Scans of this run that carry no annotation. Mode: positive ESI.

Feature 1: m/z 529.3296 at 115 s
Peak m/z|abundance
104.1089|8
133.0861|2
162.9499|2
327.2923|3
328.2086|3
329.2052|7
330.2163|5
433.1992|2
445.2051|5
470.2949|2
473.1262|35
488.2083|2
492.2774|6
492.3458|11
499.7969|4
512.4010|2
512.4313|2
529.3273|100

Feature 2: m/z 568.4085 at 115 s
Peak m/z|abundance
104.1071|2
184.0735|12
492.3430|7
510.3544|100
568.4055|15

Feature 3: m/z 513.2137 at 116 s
Peak m/z|abundance
104.1069|2
184.0737|4
185.0770|2
186.0770|3
393.1818|1
457.1510|100
495.3521|5
496.4005|1
513.2130|45

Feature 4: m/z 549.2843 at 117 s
Peak m/z|abundance
59.0632|19
104.1078|4
119.0862|20
120.0883|9
133.0642|4
184.0720|8
185.0787|3
263.1269|4
264.1314|5
397.2018|3
398.2057|7
412.1824|4
433.1552|2
435.1686|3
437.1921|2
490.2426|13
531.3586|7
532.2766|100

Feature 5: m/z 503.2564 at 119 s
Peak m/z|abundance
83.0487|2
119.0884|2
133.0655|3
171.1156|5
175.0124|2
227.0453|6
231.0745|2
257.0592|6
283.1099|5
313.1201|41
361.0882|2
369.1718|4
369.1984|3
435.1595|3
447.1949|60
467.4019|2
501.7118|2
503.2539|100

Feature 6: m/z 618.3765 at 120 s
Peak m/z|abundance
88.1140|47
119.0863|1
531.2758|3
533.3414|1
559.1696|1
616.4078|1
618.3771|100

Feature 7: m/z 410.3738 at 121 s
Peak m/z|abundance
59.0630|31
71.0881|6
85.1018|4
151.0755|6
163.0757|5
165.0913|6
178.0988|4
191.1079|5
276.1945|5
280.1917|6
294.2132|5
322.2482|5
323.2142|8
336.2644|6
369.2067|8
392.3271|4
393.2993|5
410.3750|100

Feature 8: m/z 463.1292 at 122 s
Peak m/z|abundance
133.0121|4
149.0444|13
167.0541|5
207.0321|33
223.0631|39
265.0184|11
266.9982|17
281.0518|100
281.0973|4
297.0829|39
355.0708|30
371.0991|26
403.2072|7
427.3404|4
430.0991|8
445.1182|22
445.3056|9
463.1311|25

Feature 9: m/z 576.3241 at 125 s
Peak m/z|abundance
88.1146|41
119.0869|24
133.0655|5
135.0811|1
235.1504|2
237.1651|1
243.1020|1
261.1122|1
263.1294|9
307.1185|3
397.2018|10
411.1800|5
433.1544|1
531.2740|57
574.4909|1
576.3246|100

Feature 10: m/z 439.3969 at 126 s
Peak m/z|abundance
88.1135|1
89.0611|18
90.0645|4
133.0863|26
134.0905|10
151.0970|2
177.1112|8
178.1166|4
195.1226|4
196.1254|2
239.1494|100
240.1526|78
319.1967|1
421.3600|3
422.3550|78

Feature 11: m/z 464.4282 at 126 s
Peak m/z|abundance
88.1138|80
163.1522|2
171.1382|31
223.0637|6
223.1678|3
224.0609|3
265.0253|2
281.0595|2
282.0504|7
292.3008|20
303.2428|2
310.3113|12
411.3194|3
429.3365|10
446.3046|17
447.3359|5
447.3499|5
464.4285|100

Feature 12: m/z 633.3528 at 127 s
Peak m/z|abundance
60.0841|2
101.1083|3
102.1292|100
103.0882|5
103.1320|18
119.0882|2
377.1982|3
498.1537|2
517.0602|3
531.2685|7
534.2834|4
571.1830|2
573.4128|60
616.1730|28

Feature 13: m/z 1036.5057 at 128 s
Peak m/z|abundance
119.0858|4
133.0660|1
263.1281|2
307.1182|2
397.2012|7
411.1794|3
489.2166|1
531.2736|100
547.2676|1
548.3000|44
1036.5056|38

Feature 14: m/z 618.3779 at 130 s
Peak m/z|abundance
88.1135|54
119.0845|1
531.2733|3
558.4415|1
559.1652|1
616.4009|1
618.3748|100

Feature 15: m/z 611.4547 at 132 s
Peak m/z|abundance
184.0735|2
279.2313|2
280.2365|2
295.1946|89
313.2046|2
355.2173|5
404.3619|1
524.3729|8
551.4340|100
553.2559|9
558.4562|4
569.4470|2
576.4698|9
594.4803|8

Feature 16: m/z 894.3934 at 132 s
Peak m/z|abundance
498.1491|1
521.1382|5
594.1667|11
638.1565|81
656.1661|7
894.3965|100

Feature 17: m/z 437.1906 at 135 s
Peak m/z|abundance
295.1954|22
303.1226|1
336.2173|5
355.2071|1
355.2252|1
355.2755|3
377.1961|26
377.2455|1
396.2575|1
401.3495|1
419.3408|1
437.1928|100

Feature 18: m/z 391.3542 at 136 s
Peak m/z|abundance
57.0735|2
59.0635|3
71.0880|4
113.1344|2
121.0286|1
149.0236|100
167.0338|14
261.1511|3
279.1597|7
337.3093|1
391.3520|8

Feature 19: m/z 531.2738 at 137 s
Peak m/z|abundance
117.0699|1
119.0861|44
133.0648|11
135.0825|1
235.1485|3
243.1026|2
253.1591|1
261.1137|1
263.1273|7
279.1245|1
307.1179|4
380.1942|1
397.2004|8
411.1801|8
428.2854|1
471.3058|1
472.3103|5
531.2742|100

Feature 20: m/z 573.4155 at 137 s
Peak m/z|abundance
88.1129|7
317.1777|10
385.3380|7
453.1696|20
453.1869|48
487.2787|30
513.1390|6
513.2371|22
513.3265|22
513.3485|9
514.3051|8
537.4364|14
541.3945|8
554.3271|10
555.3418|8
555.4431|23
556.2745|8
573.4096|100

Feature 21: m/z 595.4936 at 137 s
Peak m/z|abundance
185.1136|4
277.2173|7
279.2314|8
375.3605|10
391.3583|21
405.3763|13
421.3697|6
435.3503|18
445.3687|6
463.3753|7
477.3980|4
535.1893|8
559.4713|59
560.4699|30
577.4799|100
578.4660|6
578.4951|6
595.4876|96

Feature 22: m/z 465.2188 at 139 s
Peak m/z|abundance
59.0657|3
88.1146|4
131.0858|5
167.0599|3
197.0728|5
205.0995|3
208.1206|6
220.1244|35
223.1463|25
225.0644|7
235.1498|94
237.1630|12
251.1415|6
281.1091|10
299.1200|3
313.1397|4
331.1446|100
384.3369|3

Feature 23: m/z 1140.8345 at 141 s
Peak m/z|abundance
487.2791|5
546.3522|100
547.3545|2
548.3569|1
617.1790|1
1140.8339|83

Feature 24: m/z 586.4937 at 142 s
Peak m/z|abundance
89.0610|16
133.0863|33
134.0887|14
177.1129|17
235.2065|13
253.2162|17
279.2333|14
281.2473|38
289.2393|18
299.2581|10
317.2679|33
371.2264|36
372.2301|92
373.2326|100
533.4526|15
547.3518|11
551.4666|37
569.4599|65

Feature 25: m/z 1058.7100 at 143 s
Peak m/z|abundance
104.1056|2
487.2784|3
524.3661|9
525.3759|4
526.3743|4
527.3732|1
546.3500|25
547.3589|3
548.3589|1
562.3251|3
564.3211|2
618.4840|2
776.3577|1
998.6488|1
998.6845|2
1047.7319|22
1048.7565|3
1058.7137|100

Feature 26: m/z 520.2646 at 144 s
Peak m/z|abundance
147.0199|7
165.0426|2
184.0731|3
239.1593|2
304.2343|3
321.0307|28
377.0913|84
419.1671|2
433.1555|50
447.1716|5
459.2227|2
461.2648|2
467.3873|6
485.4044|6
503.2288|100
503.3041|2
503.4083|9
520.2605|39

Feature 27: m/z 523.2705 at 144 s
Peak m/z|abundance
59.0636|12
211.0958|2
219.1100|3
279.2291|5
307.2626|4
327.2016|4
331.1356|2
403.2131|71
460.2307|2
463.2242|7
463.2706|4
469.3943|3
487.4111|8
488.1292|2
505.4250|20
521.6879|2
521.7008|2
523.2744|100

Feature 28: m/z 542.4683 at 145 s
Peak m/z|abundance
89.0613|18
90.0647|5
133.0865|39
134.0886|14
135.0929|10
177.1122|19
178.1146|8
179.1176|5
222.1430|7
327.2012|48
328.2052|96
329.2072|100
471.4211|25
483.2449|11
489.4240|14
489.4402|10
507.4379|19
525.4277|64

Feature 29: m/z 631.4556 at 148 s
Peak m/z|abundance
100.1136|5
101.1086|4
119.0864|8
120.0908|3
133.0651|3
263.1268|4
327.2271|22
397.2058|3
398.1983|4
412.1813|2
487.2820|3
531.2661|4
531.2882|2
532.2755|34
546.3578|3
614.1871|2
617.4783|3
631.4546|100

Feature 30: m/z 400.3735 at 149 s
Peak m/z|abundance
81.0682|1
88.1145|9
119.0906|2
133.0681|1
165.0995|2
197.1406|1
199.0718|2
271.1559|4
299.1629|1
311.2951|69
333.2710|1
365.3264|2
365.3502|3
383.2760|4
383.2957|1
383.3125|4
383.3435|1
400.3769|100

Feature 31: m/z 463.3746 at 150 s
Peak m/z|abundance
57.0727|1
84.0801|2
165.0913|8
203.1111|1
205.1218|1
285.2414|1
321.2079|1
342.0199|1
399.3288|1
403.2120|57
409.3419|1
427.3515|25
428.3045|2
445.3651|5
445.4094|1
463.3743|100

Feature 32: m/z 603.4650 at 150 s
Peak m/z|abundance
59.0606|2
59.0675|2
101.1047|2
250.1951|1
321.2083|86
322.2710|1
323.2769|3
327.2254|2
339.2236|3
376.3153|3
395.1633|2
542.2183|3
543.1702|2
543.3840|3
585.3954|2
585.4792|7
586.3554|2
603.4653|100

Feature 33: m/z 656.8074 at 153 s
Peak m/z|abundance
337.0271|2
393.0860|2
469.1220|2
525.1765|7
526.1838|4
527.1822|9
581.2397|31
582.2434|10
583.2470|34
584.2512|8
616.1735|2
637.3032|92
638.3077|7
639.3098|100
640.3112|32
648.2900|4
654.3265|12
656.8074|28

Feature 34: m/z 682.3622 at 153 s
Peak m/z|abundance
393.0848|1
525.1776|2
581.2427|10
622.1940|1
637.3036|20
682.3615|100

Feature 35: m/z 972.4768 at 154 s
Peak m/z|abundance
525.1784|2
581.2427|14
582.2474|1
637.3040|100
638.3063|9
654.3323|29
655.3344|2
972.4822|27

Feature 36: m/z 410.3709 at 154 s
Peak m/z|abundance
88.1134|4
89.0604|20
90.0670|10
133.0879|14
134.0895|6
135.0898|8
151.0967|5
153.0995|4
177.1112|3
178.1156|5
195.1235|49
196.1268|54
197.1287|45
309.2095|42
392.3435|12
393.2722|8
393.3485|100
410.3724|89

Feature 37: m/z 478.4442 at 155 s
Peak m/z|abundance
88.0773|1
88.1130|74
443.3541|1
478.4458|100

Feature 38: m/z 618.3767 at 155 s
Peak m/z|abundance
88.0778|1
88.1136|40
119.0853|1
263.1264|1
337.2363|1
338.2429|1
339.2508|1
340.2584|1
397.1969|1
531.2733|5
559.1689|3
616.4418|1
618.3790|100

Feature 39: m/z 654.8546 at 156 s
Peak m/z|abundance
337.0246|4
393.0875|4
394.0907|1
469.1180|3
470.1198|1
525.1803|13
526.1846|8
581.2426|40
582.2461|31
637.3035|74
638.3077|100
639.3139|2

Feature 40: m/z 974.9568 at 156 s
Peak m/z|abundance
525.1739|2
581.2406|16
582.2434|2
583.2580|1
637.3043|100
638.3091|17
639.3087|7
640.3079|5
654.3325|21
655.3376|4
656.3361|2
659.2866|76
660.2869|6
966.4464|5
966.9482|2
974.9587|77

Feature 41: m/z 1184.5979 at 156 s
Peak m/z|abundance
119.0859|3
263.1278|1
307.1185|2
397.2015|6
411.1792|3
531.2745|100
548.3004|12
637.3040|8
654.3331|3
1184.5981|44

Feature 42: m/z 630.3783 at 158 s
Peak m/z|abundance
83.0868|1
100.1131|9
119.0855|11
133.0647|2
235.1463|1
237.1673|1
243.1000|1
263.1290|5
307.1166|2
355.0688|1
397.2030|6
411.1787|3
531.2729|54
630.3778|100

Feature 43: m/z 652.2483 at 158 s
Peak m/z|abundance
184.0731|10
185.0778|1
321.2044|3
493.1364|2
523.1627|1
570.2249|2
579.2252|3
589.3720|2
592.4629|1
616.1626|3
633.2618|4
635.2896|100
635.3705|2
637.3041|3

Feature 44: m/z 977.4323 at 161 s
Peak m/z|abundance
340.1830|4
341.1581|4
341.2445|6
369.2964|33
446.3329|3
447.3488|5
553.2497|14
659.2812|55
675.2762|11
696.3586|3
696.3810|3
873.5050|5
917.3600|14
917.5417|5
933.6655|5
933.6807|8
960.4665|3
977.4427|100

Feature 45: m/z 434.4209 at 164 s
Peak m/z|abundance
88.1134|100
119.0846|2
242.2848|2
243.2871|3
351.2079|2
378.0930|3
399.3189|3
416.3580|2
417.2175|6
417.3276|4
434.4204|91

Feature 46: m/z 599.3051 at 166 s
Peak m/z|abundance
69.0466|14
119.0852|14
133.0646|3
263.1269|5
307.1204|3
372.2304|4
397.2006|7
411.1815|4
531.2725|74
539.2864|7
539.3419|4
546.4902|8
563.4962|3
564.5024|4
581.4542|7
581.5049|9
582.4637|5
599.3109|100

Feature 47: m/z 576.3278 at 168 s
Peak m/z|abundance
119.0860|29
133.0655|6
235.1474|2
237.1660|1
243.1025|1
263.1281|11
307.1177|4
397.2014|14
411.1811|6
434.1571|1
531.2739|100
558.4572|3
559.3105|2
576.3303|65

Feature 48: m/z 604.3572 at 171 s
Peak m/z|abundance
74.0985|16
88.1138|4
119.0862|3
184.0744|3
323.2769|9
324.2802|10
397.1992|2
463.3440|2
531.2712|15
544.3626|2
544.3857|2
559.3029|1
563.2387|2
586.4838|2
587.2941|1
587.3623|2
587.4691|2
604.3602|100

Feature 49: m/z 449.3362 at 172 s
Peak m/z|abundance
59.0643|100
88.1117|3
102.1331|4
366.2130|13
372.1097|8
414.3581|5
431.3606|19

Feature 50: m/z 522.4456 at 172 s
Peak m/z|abundance
88.1131|5
119.0861|7
132.1346|4
162.1416|4
184.0778|6
211.1512|6
215.1722|5
280.2509|4
331.2580|4
335.3000|8
435.2587|4
445.3925|8
451.3874|10
469.4075|51
487.4135|66
504.4162|19
505.4280|100
522.4432|59

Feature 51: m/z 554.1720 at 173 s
Peak m/z|abundance
73.0490|2
207.0321|10
223.0636|27
266.9987|18
281.0504|21
297.0822|6
315.0929|1
341.0184|3
355.0698|70
371.1013|100
420.1826|2
429.0876|2
445.1192|3
503.1064|2
519.1383|6
537.1482|11
537.4381|1
554.1683|11

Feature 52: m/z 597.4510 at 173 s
Peak m/z|abundance
59.0632|7
137.0598|3
281.2475|5
299.2552|1
317.2694|4
403.3583|3
404.3607|11
455.1350|3
469.3583|1
526.4603|1
537.2828|3
544.3668|2
544.4798|3
561.4839|4
562.4904|12
579.5006|7
580.5016|2
597.4446|100

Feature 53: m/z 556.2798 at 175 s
Peak m/z|abundance
159.0808|9
207.0327|7
223.0636|19
225.0616|13
266.9997|11
268.9969|11
281.0508|12
282.0522|6
283.0485|14
355.0699|24
356.0703|16
357.0682|59
371.1010|36
372.1024|23
373.0999|100
521.1351|7
539.1454|14
539.2550|57

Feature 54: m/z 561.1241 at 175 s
Peak m/z|abundance
319.1978|1
391.3643|1
501.0892|1
505.1319|1
525.4531|1
543.4902|4
559.4672|1
561.1281|100

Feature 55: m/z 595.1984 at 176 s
Peak m/z|abundance
59.0629|24
278.2107|1
279.2322|1
320.2767|1
392.3576|2
405.3750|1
524.4415|3
535.1713|1
535.3607|1
542.4627|8
553.2352|1
559.4750|7
560.3773|1
560.4738|25
577.4781|8
578.4852|18
593.3783|2
595.2052|100

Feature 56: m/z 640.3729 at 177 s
Peak m/z|abundance
88.1140|5
102.1274|19
279.2303|5
419.3965|4
447.3736|4
463.3839|4
536.1905|4
543.0662|10
543.1030|7
555.2637|6
580.1713|3
587.4957|16
595.5005|3
605.5197|17
623.4868|4
623.5098|4
623.5300|11
640.3767|100

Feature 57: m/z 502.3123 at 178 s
Peak m/z|abundance
88.1141|60
119.0842|9
133.0652|17
151.0734|4
157.1053|4
159.1133|3
171.1221|4
173.1279|13
183.1122|8
201.1246|9
335.1940|1
351.1946|32
369.3499|6
370.3557|44
382.2666|6
485.3421|3
485.3701|7
502.3101|100

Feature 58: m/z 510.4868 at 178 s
Peak m/z|abundance
88.1144|40
89.0592|3
102.1280|4
104.1068|4
133.0831|8
135.1089|3
177.1113|6
184.0752|20
195.1248|4
283.1738|24
299.2876|4
299.3004|4
475.4123|6
492.3352|6
492.3562|2
493.4075|77
493.4358|7
510.4877|100

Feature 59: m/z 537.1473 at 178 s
Peak m/z|abundance
73.0497|6
104.1089|3
223.0621|10
229.0197|3
266.9998|22
269.1430|7
281.0332|3
281.0502|18
282.0424|4
341.0111|4
355.0705|77
371.1033|100
403.2062|20
417.2201|7
501.4100|4
502.4061|4
519.1312|5
537.1498|12

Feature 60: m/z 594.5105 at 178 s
Peak m/z|abundance
279.2302|8
307.2553|3
391.3529|10
405.3723|6
415.3683|2
417.3758|2
441.3713|3
443.3829|4
447.3465|3
449.3616|3
463.3856|2
523.4492|16
541.4591|23
559.4709|100
576.4713|3
577.2430|3
577.4791|65
594.5031|35

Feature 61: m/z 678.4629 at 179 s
Peak m/z|abundance
184.0726|22
394.2008|1
506.3572|1
559.1546|1
616.2042|1
617.1749|5
617.2040|1
618.1819|42
618.3167|1
618.4609|1
642.4769|1
660.3909|1
678.4666|100

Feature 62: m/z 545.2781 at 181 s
Peak m/z|abundance
131.0237|1
144.9450|1
165.0314|3
183.0422|11
215.0822|1
229.0011|29
321.2491|1
361.0936|2
379.1083|12
417.1595|1
435.1683|100
485.0872|2
545.2807|49

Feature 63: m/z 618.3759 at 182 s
Peak m/z|abundance
88.0777|1
88.1136|43
119.0887|1
161.1298|1
337.2407|1
338.2378|1
389.2884|1
500.1420|1
531.2745|2
559.1638|5
573.3141|1
573.3367|1
618.3759|100

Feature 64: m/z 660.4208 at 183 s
Peak m/z|abundance
88.1131|12
184.0734|1
270.3104|1
316.1904|1
369.2365|1
483.3641|1
484.3398|1
573.3170|1
600.3498|1
600.4376|1
619.1703|1
625.1516|2
625.1698|2
625.4625|4
643.4273|2
643.4857|2
658.3558|1
660.4216|100

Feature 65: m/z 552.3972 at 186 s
Peak m/z|abundance
100.1143|3
119.0882|2
142.9378|8
184.0715|21
207.9943|2
327.2911|3
428.9755|4
455.1419|7
492.2427|3
498.4339|2
511.1796|3
511.2842|27
511.3287|3
517.4216|4
534.3984|3
534.4553|17
535.3373|10
552.4011|100

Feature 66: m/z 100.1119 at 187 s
Peak m/z|abundance
53.0439|6
54.8919|3
55.0573|100
58.0694|6
59.0637|4
59.0768|3
83.0877|94
100.1139|83

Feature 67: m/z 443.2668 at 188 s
Peak m/z|abundance
309.2085|26
323.2247|100
341.2353|2
383.2449|22
383.2827|4
443.2607|42

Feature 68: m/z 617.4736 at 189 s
Peak m/z|abundance
281.2423|1
282.2554|1
319.2174|1
337.2332|8
339.2507|1
498.1399|1
499.1497|3
557.1562|1
558.1631|14
582.5033|1
599.4792|1
600.5260|1
617.4735|100

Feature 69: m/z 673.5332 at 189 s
Peak m/z|abundance
315.2277|1
329.2423|100
367.2809|19
389.2622|6
613.5020|3
673.5328|60

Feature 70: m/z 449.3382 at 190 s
Peak m/z|abundance
59.0634|42
104.9933|8
137.0223|2
243.0170|1
307.2520|5
315.2193|3
315.2311|1
348.1993|2
367.2809|88
389.2167|1
389.2589|24
389.2959|1
393.0574|2
414.3168|2
414.3342|3
431.3858|2
432.3379|9
449.3372|100

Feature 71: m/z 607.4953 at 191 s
Peak m/z|abundance
323.2250|100
341.2359|3
431.3887|4
572.4617|1
607.4931|89

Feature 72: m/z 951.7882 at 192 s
Peak m/z|abundance
309.2082|5
323.2272|4
383.2432|1
607.4931|11
667.5145|100
891.7639|10
951.7838|27

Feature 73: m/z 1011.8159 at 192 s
Peak m/z|abundance
309.2104|3
383.2465|2
401.2662|1
635.4930|2
653.4956|2
667.5153|71
726.4805|1
727.5363|10
951.6929|1
951.7327|1
951.7874|4
1011.8071|100

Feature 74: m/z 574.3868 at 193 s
Peak m/z|abundance
88.1133|1
104.1083|2
146.9831|1
277.2159|1
279.2317|1
323.2263|1
369.3383|2
400.9815|1
462.9984|1
471.2860|1
479.0245|1
515.3095|28
521.4387|1
539.0675|2
539.4471|1
556.4437|1
557.4557|8
574.3824|100

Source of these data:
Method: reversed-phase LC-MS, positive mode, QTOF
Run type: pooled QC
Project: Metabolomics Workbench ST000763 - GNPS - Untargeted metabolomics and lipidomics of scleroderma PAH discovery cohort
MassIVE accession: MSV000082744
